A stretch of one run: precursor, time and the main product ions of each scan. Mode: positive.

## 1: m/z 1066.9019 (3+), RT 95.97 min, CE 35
Very strong (over 70%): [576.1263, 1378.9646]
Strong (30 to 70%): [490.3234, 585.3201, 786.9543, 944.1962, 954.4569, 956.2222, 1218.2594, 1420.6654]
Medium (10 to 30%): [807.5303]

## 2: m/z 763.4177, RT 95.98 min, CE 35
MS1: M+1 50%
Very strong (over 70%): [745.2668]
Strong (30 to 70%): [495.3380, 627.9464]
Medium (10 to 30%): [284.1093, 306.8428, 426.1940, 434.9233, 460.4003, 465.6882, 473.2770, 475.1899, 491.5319, 532.8427, 551.4249, 581.2812, 606.2962, 617.9971, 621.5687, 645.4633, 689.2862, 701.0208, 703.5317, 729.2624, 731.9890, 735.3230, 744.3130, 747.1253]
Weak (up to 10%): [254.7110, 356.3347, 386.4598, 477.3721, 487.3502, 516.3562, 565.1130, 702.6042, 707.4746]

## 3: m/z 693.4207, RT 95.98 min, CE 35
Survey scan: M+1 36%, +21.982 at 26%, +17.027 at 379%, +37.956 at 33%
Very strong (over 70%): [676.4559]
Medium (10 to 30%): [347.2740, 379.3102, 420.2371, 425.1551, 564.1237, 619.3622, 640.8217, 648.2192]
Weak (up to 10%): [215.2033, 282.9562, 291.2750, 334.2897, 341.0242, 352.0383, 363.2543, 380.9930, 416.3025, 422.2528, 443.3738, 444.0887, 475.2288, 519.3157, 521.5915, 532.0666, 536.5374, 581.8837, 592.1603, 595.3022, 608.0084, 613.3431, 615.6655, 635.6441, 636.4111, 649.2016, 659.0023]

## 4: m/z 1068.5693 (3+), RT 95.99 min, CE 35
Very strong (over 70%): [1202.2860, 1256.8097, 1463.3306]
Strong (30 to 70%): [376.1510, 675.4261, 933.9639, 989.6600, 1000.2041, 1000.9963, 1088.4797, 1201.2126, 1247.3466, 1334.1897, 1348.3351, 1406.7394]
Medium (10 to 30%): [671.0943, 775.6633, 885.0168, 885.7675, 925.8311, 934.6735, 1012.5208, 1014.6833, 1050.9109, 1087.7518, 1093.4615, 1175.7107, 1203.6869, 1221.7198, 1257.5885, 1335.3092, 1384.8546, 1433.7529, 1669.8328, 1780.1477, 1909.5183]

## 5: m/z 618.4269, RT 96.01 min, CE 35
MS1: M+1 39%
Very strong (over 70%): [582.2687]
Strong (30 to 70%): [600.5103]
Medium (10 to 30%): [221.0945, 233.2326, 237.1782, 255.3115, 273.1424, 285.2886, 291.2529, 365.2411, 383.1769, 399.2516, 414.3232, 431.7773, 599.8184]
Weak (up to 10%): [209.1446, 223.2752, 235.0914, 247.1307, 249.1066, 251.2407, 274.2540, 282.2286, 286.3276, 287.2238, 299.2424, 307.2177, 337.2042, 345.1880, 381.3420, 429.3696, 432.5040, 439.2809, 490.3015, 567.3486, 585.5443]

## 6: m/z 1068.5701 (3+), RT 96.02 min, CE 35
Very strong (over 70%): [760.1220, 1092.8152, 1221.5740, 1333.9957]
Strong (30 to 70%): [675.2556, 753.5674, 919.6877, 934.2344, 934.9896, 1000.8472, 1127.9547, 1222.5398, 1433.5050, 1507.0951]
Medium (10 to 30%): [484.0194, 489.1161, 671.3125, 677.4551, 727.4249, 770.7615, 790.9762, 818.1693, 884.8542, 935.6533, 936.9884, 947.2053, 1089.3772, 1220.9702, 1256.4559, 1260.4409, 1335.1023, 1341.0944, 1464.0013, 1464.6350, 1506.2104, 1907.0052]

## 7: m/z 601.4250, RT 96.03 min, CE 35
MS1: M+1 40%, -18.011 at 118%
Very strong (over 70%): [583.6155]
Medium (10 to 30%): [221.2122, 225.2551, 329.4055, 360.9210, 390.8625, 393.3574, 467.3890, 557.3471, 565.4178, 582.9957]
Weak (up to 10%): [207.2437, 209.0200, 222.1133, 232.8762, 241.2249, 256.1550, 269.2134, 300.2217, 311.8344, 331.2469, 343.2684, 363.3577, 367.0717, 369.3883, 379.3765, 397.4652, 411.2261, 419.2013, 427.0940, 428.2772, 457.7801, 509.3923, 541.0482, 548.4457, 584.3955]

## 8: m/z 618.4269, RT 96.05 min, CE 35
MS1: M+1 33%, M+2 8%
Very strong (over 70%): [582.3384, 600.4611]
Medium (10 to 30%): [209.1234, 221.1487, 233.1719, 249.2453, 255.2575, 259.2455, 263.2841, 273.1291, 283.1956, 287.2837, 299.2476, 337.2820, 347.3950, 360.3232, 365.4363, 383.2889, 399.3926, 414.4136, 432.3777, 490.2880, 567.4570]
Weak (up to 10%): [179.0062, 185.1491, 207.2599, 235.2316, 237.1299, 247.1230, 349.3436, 373.2428, 400.7181, 475.5050, 549.4235, 560.3635, 564.5518]

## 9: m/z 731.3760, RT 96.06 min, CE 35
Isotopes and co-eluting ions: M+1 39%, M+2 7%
Very strong (over 70%): [507.2223, 713.2446]
Strong (30 to 70%): [389.3185, 481.1693, 601.5262, 695.4732]
Medium (10 to 30%): [330.8331, 337.1359, 432.4427, 437.4290, 483.6961, 491.1037, 501.5529, 505.3086, 512.2924, 527.0908, 533.5414, 550.3436, 555.3412, 589.7160, 610.5272, 614.4332, 618.3549, 619.5200, 645.0476, 663.6507, 671.5097, 672.4730, 673.7919, 681.5008, 685.3195, 696.1409, 712.0476, 714.4902]
Weak (up to 10%): [383.6953, 442.7352]

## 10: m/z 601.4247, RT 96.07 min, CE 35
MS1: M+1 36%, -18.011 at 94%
Very strong (over 70%): [583.5164]
Strong (30 to 70%): [541.3968, 565.4153]
Medium (10 to 30%): [207.1968, 221.1191, 223.1808, 225.0841, 271.2902, 285.3029, 300.1655, 311.2539, 312.3732, 361.4400, 379.3603, 390.8475, 393.3750, 411.3290, 437.4119, 473.4228, 491.2640, 503.5314, 509.3990, 555.3069, 558.8201, 573.2778, 582.8785]
Weak (up to 10%): [203.1490, 215.1236, 233.2147, 269.2043, 273.1366, 337.2639, 354.2847, 377.3196, 469.3473, 527.6567]

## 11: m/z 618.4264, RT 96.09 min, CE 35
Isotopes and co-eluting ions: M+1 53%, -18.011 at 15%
Very strong (over 70%): [582.2894, 600.4122]
Medium (10 to 30%): [197.1810, 210.9445, 221.0595, 225.1719, 233.0946, 255.2129, 265.0598, 270.2318, 273.2483, 287.2711, 289.1085, 309.1429, 331.2082, 335.2533, 365.3619, 383.1967, 414.4331, 429.0734, 431.9898, 439.2675, 490.3616, 508.2318, 549.3524]
Weak (up to 10%): [195.1609, 209.0956, 213.1006, 237.2497, 268.1656, 314.2198, 341.3380, 501.9708, 564.3654, 567.4693, 599.7838]

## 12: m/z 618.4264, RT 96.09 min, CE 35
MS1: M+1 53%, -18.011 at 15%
Very strong (over 70%): [601.2700]
Strong (30 to 70%): [583.5060]
Medium (10 to 30%): [197.0466, 233.0635, 251.1510, 271.2436, 298.8809, 301.2050, 303.3045, 308.9733, 313.1746, 329.2158, 342.3955, 350.3564, 383.3551, 384.3895, 401.8390, 411.3357, 414.2781, 415.4215, 491.3452, 509.3833, 565.4436, 582.7136]
Weak (up to 10%): [207.0551, 212.2654, 223.2440, 225.2516, 255.3060, 287.7588, 352.4086, 380.2299, 390.2763, 399.3823, 568.4069, 573.4802]

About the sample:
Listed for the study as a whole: Petroselinum crispum, blank sample
Mass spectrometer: LTQ-FT (Thermo Fisher Scientific)
Sample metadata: tissue: shoot; cultivar: Paramount; treatment: greenhouse grown, 34S labeled; organism: Petroselinum crispum
Title: LC-MS analysis of parsley
Repository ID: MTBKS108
